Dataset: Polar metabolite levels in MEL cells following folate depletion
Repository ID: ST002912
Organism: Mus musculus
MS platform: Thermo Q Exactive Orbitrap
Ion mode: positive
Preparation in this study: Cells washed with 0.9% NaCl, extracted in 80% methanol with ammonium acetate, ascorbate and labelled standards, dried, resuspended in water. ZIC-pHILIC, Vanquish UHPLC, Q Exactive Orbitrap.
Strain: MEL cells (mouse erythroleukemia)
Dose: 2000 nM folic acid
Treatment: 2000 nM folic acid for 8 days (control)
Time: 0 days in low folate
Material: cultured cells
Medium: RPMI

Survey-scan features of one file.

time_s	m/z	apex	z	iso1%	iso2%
99	753.522	5.1e5	-	-	-
99	89.618	4.1e5	-	-	-
99	496.420	4.1e5	-	-	-
99	84.060	3.6e5	-	-	-
99	519.042	2.9e5	3	97	-
99	82.842	2.7e5	-	-	-
99	533.717	2.5e5	-	-	-
99	524.708	2.0e5	-	-	-
99	529.381	1.8e5	-	-	-
99	371.100	1.7e5	-	-	-
99	502.346	1.5e5	-	-	-
99	489.328	1.4e5	-	-	-
99	504.366	1.6e5	-	-	-
99	534.386	1.3e5	-	-	-
99	480.332	6.0e4	-	-	-
100	747.534	7.2e5	-	-	-
100	489.356	6.9e5	1	46	-
100	794.566	6.6e5	-	-	-
100	838.627	6.5e5	-	-	-
100	860.613	6.1e5	-	-	-
100	91.743	6.0e5	-	-	-
100	822.632	5.9e5	-	-	-
100	610.182	5.6e5	-	-	-
100	78.503	5.6e5	-	-	-
100	534.051	5.0e5	-	-	-
100	87.286	4.9e5	-	-	-
100	702.538	4.9e5	-	-	-
100	714.506	4.5e5	-	-	-
100	691.510	4.5e5	-	-	-
100	87.509	4.4e5	-	-	-
100	637.465	4.2e5	-	-	-
100	728.555	4.0e5	-	-	-
100	862.627	4.0e5	-	-	-
100	538.519	3.4e5	-	-	-
100	79.952	3.1e5	-	-	-
100	460.293	3.0e5	-	-	-
100	416.267	3.0e5	-	-	-
100	87.174	2.8e5	-	-	-
100	92.732	2.5e5	-	-	-
100	480.368	2.3e5	-	-	-
100	423.387	2.2e5	-	-	-
100	539.522	2.2e5	-	-	-
100	527.434	2.1e5	-	-	-
100	460.399	2.0e5	-	-	-
100	392.373	2.0e5	-	-	-
100	510.487	2.0e5	-	-	-
100	510.369	2.0e5	-	-	-
100	344.206	1.9e5	-	-	-
100	502.848	1.8e5	-	-	-
100	418.360	1.7e5	-	-	-
100	377.325	1.5e5	-	-	-
100	490.025	6.2e4	-	-	-
102	798.598	7.5e5	1	45	-
102	752.518	7.4e5	-	-	-
102	800.578	7.1e5	1	58	-
102	82.731	6.9e5	-	-	-
102	798.634	6.3e5	-	-	-
102	464.430	6.0e5	1	37	-
102	796.582	5.9e5	-	-	-
102	84.731	5.7e5	-	-	-
102	83.067	5.7e5	-	-	-
102	752.555	5.6e5	-	-	-
102	184.073	5.6e5	-	-	-
102	726.505	5.4e5	-	-	-
102	750.565	5.2e5	-	-	-
102	512.415	5.2e5	1	37	-
102	89.618	5.0e5	-	-	-
102	791.539	5.0e5	-	-	-
102	85.846	4.8e5	-	-	-
102	82.951	4.7e5	-	-	-
102	473.342	4.1e5	-	-	-
102	81.617	4.1e5	-	-	-
102	78.391	3.9e5	-	-	-
102	85.842	3.9e5	-	-	-
102	570.456	3.6e5	-	-	-
102	540.446	3.3e5	1	13	-
102	82.843	3.2e5	-	-	-
102	533.383	3.0e5	-	-	-
102	502.373	3.0e5	1	21	-
102	469.392	2.8e5	-	-	-
102	87.063	2.8e5	-	-	-
102	85.841	2.6e5	-	-	-
102	620.435	2.5e5	-	-	-
102	313.176	2.3e5	-	-	-
102	448.336	2.3e5	-	-	-
102	504.701	2.1e5	3	113	-
102	546.399	2.1e5	1	36	-
102	434.169	2.0e5	-	-	-
102	488.324	1.8e5	-	-	-
102	436.309	1.7e5	-	-	-
102	438.378	5.6e5	-	-	-
102	468.389	5.1e5	-	-	-
102	389.111	7.4e4	-	-	-
102	520.508	6.7e4	-	-	-
102	407.355	6.1e4	-	-	-
102	492.363	5.6e4	-	-	-
103	701.557	8.1e5	-	-	-
103	804.607	6.7e5	-	-	-
103	424.362	6.7e5	-	-	-
103	394.352	6.6e5	-	-	-
103	354.336	6.3e5	-	-	-
103	413.229	6.0e5	1	30	-
103	458.287	4.9e5	-	-	-
103	636.458	4.8e5	-	-	-
103	740.556	4.4e5	-	-	-
103	378.265	3.8e5	-	-	-
103	115.075	3.2e5	-	-	-
103	443.276	2.9e5	-	-	-
103	75.389	2.8e5	-	-	-
103	429.371	2.8e5	-	-	-
103	398.381	2.5e5	-	-	-
103	413.265	2.4e5	-	-	-
103	514.394	2.3e5	-	-	-
103	458.347	2.0e5	-	-	-
103	297.081	2.0e5	-	-	-
103	466.409	2.0e5	-	-	-
103	532.349	1.9e5	-	-	-
103	505.411	1.9e5	-	-	-
103	408.248	1.9e5	-	-	-
103	445.329	1.8e5	-	-	-
103	510.436	1.8e5	-	-	-
103	396.295	1.7e5	-	-	-
103	429.300	1.6e5	-	-	-
103	470.350	1.5e5	-	-	-
103	482.404	4.6e5	1	42	-
103	393.306	1.1e5	-	-	-
103	451.313	7.3e4	-	-	-
103	432.368	6.7e4	-	-	-
104	364.341	6.4e5	-	-	-
104	650.473	5.5e5	-	-	-
104	279.158	4.9e5	-	-	-
104	622.406	4.9e5	-	-	-
104	392.254	4.6e5	-	-	-
104	484.383	4.6e5	1	18	-
104	664.526	4.6e5	-	-	-
104	693.525	4.2e5	-	-	-
104	526.431	4.2e5	-	-	-
104	355.224	3.8e5	-	-	-
104	452.394	3.6e5	1	18	-
104	375.321	3.3e5	-	-	-
104	470.368	3.0e5	-	-	-
104	532.384	2.9e5	-	-	-
104	356.279	2.6e5	-	-	-
104	576.409	2.3e5	-	-	-
104	275.257	2.1e5	-	-	-
104	364.313	2.0e5	-	-	-
104	414.377	1.8e5	-	-	-
104	320.315	1.7e5	-	-	-
104	465.376	1.7e5	-	-	-
104	534.318	1.7e5	-	-	-
104	337.313	1.6e5	-	-	-
104	524.862	1.5e5	-	-	-
104	439.381	1.5e5	-	-	-
104	438.315	1.4e5	-	-	-
105	397.378	6.7e5	-	-	-
105	528.410	4.0e5	-	-	-
105	396.331	4.0e5	-	-	-
105	528.271	3.7e5	1	19	-
105	335.010	2.1e5	-	-	-
105	542.426	2.0e5	-	-	-
105	425.365	9.1e4	-	-	-
105	355.339	8.1e4	-	-	-
105	400.281	6.9e4	-	-	-
105	333.299	6.7e4	-	-	-
105	395.354	6.0e4	-	-	-
105	310.310	6.0e4	-	-	-
106	733.589	7.4e5	-	-	-
106	329.004	7.4e5	-	-	-
106	675.542	5.4e5	-	-	-
106	440.357	5.1e5	1	13	-
106	488.358	4.7e5	-	-	-
106	422.383	4.0e5	-	-	-
106	526.313	3.7e5	-	-	-
106	292.284	3.5e5	-	-	-
106	409.280	3.3e5	-	-	-
106	343.153	2.9e5	-	-	-
106	417.357	2.8e5	-	-	-
106	419.372	2.7e5	-	-	-
106	391.073	2.7e5	-	-	-
106	634.406	2.7e5	-	-	-
106	413.373	2.5e5	-	-	-
106	498.399	2.5e5	-	-	-
106	420.332	2.3e5	-	-	-
106	344.315	2.1e5	-	-	-
106	432.237	2.0e5	-	-	-
106	371.182	1.8e5	-	-	-
106	414.320	1.8e5	-	-	-
106	334.331	1.7e5	-	-	-
106	357.355	1.6e5	-	-	-
106	413.323	1.6e5	-	-	-
106	406.352	4.7e5	-	-	-
106	434.311	7.5e4	-	-	-
106	485.287	6.7e4	-	-	-
106	294.206	6.1e4	-	-	-
106	416.240	5.8e4	-	-	-
107	336.310	7.3e5	-	-	-
107	313.143	7.1e5	1	9	-
107	530.287	7.0e5	-	-	-
107	388.211	6.8e5	-	-	-
107	651.441	6.2e5	-	-	-
